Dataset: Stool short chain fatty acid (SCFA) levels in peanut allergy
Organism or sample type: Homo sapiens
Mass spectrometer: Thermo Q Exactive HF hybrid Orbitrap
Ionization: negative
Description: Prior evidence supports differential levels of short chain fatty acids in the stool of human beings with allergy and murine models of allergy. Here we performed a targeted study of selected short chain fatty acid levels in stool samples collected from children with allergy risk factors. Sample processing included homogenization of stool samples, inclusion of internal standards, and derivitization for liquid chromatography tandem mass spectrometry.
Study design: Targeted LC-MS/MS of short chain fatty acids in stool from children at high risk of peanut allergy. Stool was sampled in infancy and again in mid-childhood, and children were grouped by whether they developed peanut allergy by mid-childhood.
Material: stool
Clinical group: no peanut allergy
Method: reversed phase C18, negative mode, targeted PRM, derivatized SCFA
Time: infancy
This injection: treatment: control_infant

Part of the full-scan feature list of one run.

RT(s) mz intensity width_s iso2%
415 178.025 1.6e4 3 -
416 416.133 1.9e4 3 -
416 317.152 1.8e4 3 -
416 258.104 1.7e4 5 -
416 184.915 1.7e4 7 -
416 294.954 1.7e4 67 -
416 255.951 1.7e4 72 -
416 180.929 1.2e4 15 -
416 173.081 1.5e4 40 -
416 165.066 1.4e4 3 -
416 216.966 1.3e4 4 -
416 354.958 1.3e4 2 -
416 163.941 1.2e4 43 -
416 235.862 1.6e4 5 -
416 182.988 1.4e4 2 -
417 171.066 1.6e4 66 -
417 191.929 1.3e4 15 -
417 286.909 1.6e4 67 -
417 223.902 1.6e4 3 -
417 279.955 1.5e4 20 -
417 298.105 1.3e4 3 -
417 385.940 1.1e4 3 -
417 272.072 2.1e4 4 -
417 343.868 1.5e4 66 -
417 275.907 1.4e4 23 -
417 194.988 1.4e4 5 -
417 212.154 8.3e3 2 -
417 194.057 3.3e4 45 -
417 265.890 2.1e4 65 -
417 230.887 2.0e4 66 -
417 356.831 1.3e4 28 -
417 288.000 1.3e4 3 -
417 332.938 1.3e4 4 -
417 218.321 1.3e4 2 -
417 322.905 1.1e4 4 -
417 181.016 1.1e4 4 -
418 241.883 2.1e4 66 -
418 292.106 1.5e4 4 -
418 199.899 1.4e4 2 -
418 351.901 9.7e3 13 -
